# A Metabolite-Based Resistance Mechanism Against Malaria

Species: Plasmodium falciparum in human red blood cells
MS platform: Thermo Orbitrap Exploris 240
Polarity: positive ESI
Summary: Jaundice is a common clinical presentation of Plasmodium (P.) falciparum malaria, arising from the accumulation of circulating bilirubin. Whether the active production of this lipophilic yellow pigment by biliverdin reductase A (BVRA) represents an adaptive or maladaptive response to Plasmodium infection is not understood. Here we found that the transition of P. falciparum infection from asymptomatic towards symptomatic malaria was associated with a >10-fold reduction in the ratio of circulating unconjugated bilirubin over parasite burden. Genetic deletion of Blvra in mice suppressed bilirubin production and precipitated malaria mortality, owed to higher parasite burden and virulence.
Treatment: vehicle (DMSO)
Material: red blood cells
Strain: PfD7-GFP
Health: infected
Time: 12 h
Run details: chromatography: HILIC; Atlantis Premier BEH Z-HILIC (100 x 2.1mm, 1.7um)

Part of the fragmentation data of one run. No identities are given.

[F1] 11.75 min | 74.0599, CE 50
74.0599	5
46.0650	100

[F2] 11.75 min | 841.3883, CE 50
164.8846	13
129.1025	36
120.0811	29
110.0712	100

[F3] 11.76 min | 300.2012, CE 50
228.4316	94
175.7049	94
141.8007	100
124.8006	98
102.4721	81

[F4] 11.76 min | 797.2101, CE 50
702.4083	27
700.9075	27
330.0190	27
138.8892	30
129.1021	41
110.0713	100
86.0967	32
84.0807	55

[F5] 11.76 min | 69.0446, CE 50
69.0448	100
63.6104	12

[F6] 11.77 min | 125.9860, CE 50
108.0442	100
84.9596	96
82.4293	64
59.4327	62
47.5264	82

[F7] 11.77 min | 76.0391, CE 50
76.0394	100
53.2786	42
53.2749	38

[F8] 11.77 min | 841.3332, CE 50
654.7381	100

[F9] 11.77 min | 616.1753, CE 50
616.1746	92
557.1642	100
532.3596	17
498.1471	87
497.1429	30
485.6698	17
390.0135	17
147.0262	14

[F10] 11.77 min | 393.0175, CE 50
322.2526	100
256.9793	66
181.0100	83
142.9480	92
124.9375	55
61.0410	40

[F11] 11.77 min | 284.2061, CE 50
236.3484	93
192.3940	100
70.1487	82
69.9910	96
67.5078	88
65.9527	88
54.8425	95

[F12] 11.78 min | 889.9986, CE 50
506.1841	31
183.8293	27
129.1023	30
110.0714	100
110.0621	31

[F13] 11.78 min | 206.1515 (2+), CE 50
390.5563	1
241.1544	10
240.1707	1
206.1517	100
196.0966	2
195.1495	1
189.1594	1
184.1571	6
183.1489	2
161.6268	1
143.1537	1
138.0913	4
130.0859	1
128.1066	3
105.5827	1
100.5956	1
98.0967	1
85.0839	1
84.0806	30
70.0650	14
67.0540	1
60.0807	8
59.0728	2
58.5637	1
58.0650	28
57.2490	1
56.5333	1
54.5625	1

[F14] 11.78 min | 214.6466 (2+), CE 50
285.2518	47
281.7273	57
244.1709	51
228.1697	91
170.1306	46
152.0717	61
147.6131	59
84.0807	97
74.2864	46
70.0651	100
67.0545	73
65.0925	44
58.7575	48
51.7428	50

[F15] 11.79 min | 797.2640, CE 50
444.0498	31
128.2974	31
110.0715	100
92.4600	25
86.0964	39

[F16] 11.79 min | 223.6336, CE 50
157.1028	28
93.6031	26
88.9197	25
83.1342	27
70.7067	28
70.0651	100

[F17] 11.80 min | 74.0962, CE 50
74.0963	100
46.0650	11

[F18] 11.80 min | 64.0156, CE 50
58.9555	94
51.9021	100
48.5396	99

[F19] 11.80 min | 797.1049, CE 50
120.0812	29
110.0716	100
86.0961	36
84.0807	53

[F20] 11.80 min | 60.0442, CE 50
60.0443	100
43.0178	36

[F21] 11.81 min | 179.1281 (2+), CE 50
340.2235	15
254.1864	3
229.1538	28
228.1705	38
210.1599	3
207.1486	3
183.1493	15
179.1285	42
170.1231	4
169.0968	9
152.0705	25
147.6123	24
142.0862	6
141.1027	5
124.0756	10
97.0887	4
96.0807	10
95.0492	4
92.0781	16
85.0647	16
84.0807	100
70.0651	35
67.0542	20
60.0809	9
59.0727	7
59.0492	3
58.0651	7
56.0493	3

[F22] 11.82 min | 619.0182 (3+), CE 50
961.5935	100
376.5851	98
183.3011	100

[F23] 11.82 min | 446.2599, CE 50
279.2190	39
160.9667	39
139.1297	37
129.1023	44
82.9218	36
70.0651	100

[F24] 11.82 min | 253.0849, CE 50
253.0848	100
135.9412	83
113.0572	71

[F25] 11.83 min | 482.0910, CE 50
378.3372	75
137.0461	100
126.8267	61
71.0934	75

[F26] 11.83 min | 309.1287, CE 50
174.2378	62
162.4446	67
151.3856	58
137.1425	59
127.0816	62
126.0548	100
111.2494	59
69.5076	63
56.6259	70

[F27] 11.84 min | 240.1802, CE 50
229.8440	88
180.9020	93
97.9346	90
69.0739	100

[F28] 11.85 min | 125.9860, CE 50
108.0443	100
107.6829	43
94.2001	43
93.6847	46
87.3553	49
84.9598	79
80.2356	43
74.1829	49
41.3042	40
40.6099	41

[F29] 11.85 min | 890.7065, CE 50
828.9193	100

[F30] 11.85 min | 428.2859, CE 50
428.2883	61
315.3156	30
272.9709	82
263.7932	30
186.1892	34
136.9309	58
136.0613	59
84.0808	48
70.0651	100
56.0846	35

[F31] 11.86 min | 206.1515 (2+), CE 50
354.2396	1
241.1546	12
206.1519	100
184.1569	5
183.1498	3
143.1546	2
138.0913	3
128.1073	2
98.0963	2
85.0839	2
84.0807	32
81.9845	1
70.0651	16
67.0541	2
60.0806	11
59.0730	2
58.0650	31

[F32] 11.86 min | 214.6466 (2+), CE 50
357.2498	28
294.2177	57
228.1705	39
224.1952	22
152.0707	28
90.0550	52
84.6245	20
84.0806	100
70.0652	57
65.4482	22
62.0879	22

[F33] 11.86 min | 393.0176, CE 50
256.9811	89
181.0100	100
142.9480	86
124.9377	43

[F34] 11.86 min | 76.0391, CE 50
69.8737	86
49.7891	100

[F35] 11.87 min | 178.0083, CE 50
173.8639	82
171.0439	92
156.0236	99
152.1252	98
151.1605	85
149.1875	74
145.8653	86
128.1590	86
125.1651	77
118.1489	91
114.8489	69
112.0588	90
92.9193	90
84.1106	88
78.9484	79
76.0522	100
76.0453	74
75.9001	80
72.9549	77
66.0415	92
65.9948	88
46.9350	85
45.0510	80
42.9529	87
41.0624	83

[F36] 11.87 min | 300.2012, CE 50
93.6449	91
79.0097	100

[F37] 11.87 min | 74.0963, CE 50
74.0963	100
46.0650	11

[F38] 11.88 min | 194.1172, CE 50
194.1176	67
145.0185	11
135.0440	100
107.0493	14
58.0651	35

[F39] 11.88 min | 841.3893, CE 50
129.1024	28
125.8769	12
120.0814	33
110.0712	100

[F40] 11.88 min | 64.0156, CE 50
56.3316	100

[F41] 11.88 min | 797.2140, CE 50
759.5214	31
757.3633	32
137.1146	28
110.0715	100
86.0964	45
84.0806	71

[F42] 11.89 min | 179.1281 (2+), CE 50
340.2243	18
296.4896	3
282.3485	3
229.1537	31
228.1706	39
183.1490	18
179.1284	47
169.0973	11
152.0705	33
148.1132	4
147.6122	25
142.0866	7
141.1024	4
125.0839	4
124.0758	10
114.0546	4
97.0885	4
96.0809	8
92.0782	23
85.0647	16
84.0807	100
70.0650	45
67.0541	25
60.0808	9
59.0730	10
58.0652	8
57.0700	3
57.0333	4

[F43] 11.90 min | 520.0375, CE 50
272.9696	100
193.0014	25
62.5022	21
62.1008	25

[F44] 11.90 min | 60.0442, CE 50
60.0443	100
43.0178	37
42.0338	2

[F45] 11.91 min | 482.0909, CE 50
394.0431	31
343.1878	31
144.9827	28
137.0459	100
109.8780	28

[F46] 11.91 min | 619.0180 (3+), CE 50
805.3552	100
403.8104	91
281.2137	80
155.2358	84

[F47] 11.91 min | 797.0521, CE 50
729.7890	29
343.3725	27
145.1170	25
110.0714	100
86.9705	28
84.0808	67

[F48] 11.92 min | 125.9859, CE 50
108.0444	100
84.9600	83
75.0711	41

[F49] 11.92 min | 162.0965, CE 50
115.0879	100
109.5691	7
98.0616	10
87.0738	12
53.8777	6

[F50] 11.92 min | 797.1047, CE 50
509.1081	100

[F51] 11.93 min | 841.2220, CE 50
185.9680	12
129.1018	26
120.0805	17
110.0710	100
